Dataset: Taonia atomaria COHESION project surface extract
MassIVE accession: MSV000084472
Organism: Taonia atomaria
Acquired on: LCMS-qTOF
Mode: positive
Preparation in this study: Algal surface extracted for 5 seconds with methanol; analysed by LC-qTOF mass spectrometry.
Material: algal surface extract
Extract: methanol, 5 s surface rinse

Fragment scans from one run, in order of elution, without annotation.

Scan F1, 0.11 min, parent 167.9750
80.9450 (I=252)
98.9559 (I=119)
114.9708 (I=53)
116.9663 (I=490)
121.0283 (I=196)
121.9713 (I=51)
126.9506 (I=71)
128.9504 (I=48)
130.9818 (I=138)
134.9763 (I=62)
139.9821 (I=207)
144.9612 (I=203)
146.0301 (I=68)
146.9608 (I=96)
149.0233 (I=999)
150.0272 (I=86)
154.9692 (I=87)
167.9771 (I=71)

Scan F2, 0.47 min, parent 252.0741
80.9452 (I=68)
98.9557 (I=138)
116.9660 (I=314)
124.9554 (I=48)
125.9543 (I=48)
126.9504 (I=554)
142.9657 (I=126)
143.9649 (I=130)
144.9612 (I=999)
145.9615 (I=119)
146.9576 (I=89)
187.0074 (I=54)

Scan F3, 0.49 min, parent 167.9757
80.9449 (I=48)
116.9656 (I=104)
121.0281 (I=201)
139.9812 (I=41)
144.9604 (I=45)
146.0291 (I=70)
146.9604 (I=43)
149.0229 (I=999)
150.0265 (I=120)

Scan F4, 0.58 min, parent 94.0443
58.9980 (I=163)
62.0240 (I=71)
71.0293 (I=651)
72.0280 (I=110)
77.0084 (I=98)
80.0346 (I=999)
81.0335 (I=169)
82.0137 (I=81)
89.0398 (I=90)

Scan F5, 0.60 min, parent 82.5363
58.9977 (I=96)
69.0273 (I=54)
71.0292 (I=404)
78.0328 (I=97)
80.0345 (I=999)

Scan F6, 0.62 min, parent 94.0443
58.9979 (I=137)
62.0240 (I=110)
71.0293 (I=823)
72.0281 (I=135)
77.0084 (I=73)
80.0346 (I=999)
81.0335 (I=149)
82.0138 (I=98)
89.0399 (I=68)

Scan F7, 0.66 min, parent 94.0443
58.9982 (I=209)
71.0298 (I=344)
77.0082 (I=216)
80.0346 (I=999)
89.0399 (I=337)

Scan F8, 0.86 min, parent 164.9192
57.0341 (I=44)
69.0334 (I=55)
80.9482 (I=127)
82.9450 (I=45)
86.9928 (I=42)
100.0248 (I=49)
118.0354 (I=136)
121.0293 (I=40)
123.0140 (I=111)
146.0302 (I=72)
149.0236 (I=999)
151.0091 (I=100)
164.9202 (I=237)

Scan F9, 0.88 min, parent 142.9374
56.9643 (I=206)
58.9993 (I=55)
71.0490 (I=45)
79.0182 (I=76)
80.9481 (I=77)
82.0145 (I=83)
82.9439 (I=88)
84.0107 (I=75)
88.0234 (I=982)
95.0176 (I=135)
97.0284 (I=999)
102.0904 (I=46)
104.0356 (I=48)
118.0346 (I=425)
123.0143 (I=158)
130.9819 (I=99)
141.0694 (I=41)

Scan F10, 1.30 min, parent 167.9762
80.9448 (I=62)
110.0084 (I=53)
116.9658 (I=137)
118.0345 (I=51)
120.0806 (I=118)
121.0280 (I=173)
123.0136 (I=56)
128.0190 (I=58)
139.9812 (I=50)
144.9610 (I=52)
146.0293 (I=129)
149.0232 (I=999)
150.0269 (I=94)

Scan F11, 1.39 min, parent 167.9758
80.9451 (I=89)
110.0081 (I=40)
116.9664 (I=164)
118.0348 (I=49)
121.0286 (I=227)
139.9818 (I=72)
144.9611 (I=54)
146.0298 (I=104)
149.0232 (I=999)
150.0267 (I=118)

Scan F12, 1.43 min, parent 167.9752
80.9449 (I=53)
116.9665 (I=154)
121.0285 (I=213)
123.0146 (I=45)
128.0195 (I=53)
130.9818 (I=41)
139.9825 (I=77)
144.9617 (I=79)
146.0305 (I=81)
149.0235 (I=999)
150.0267 (I=109)
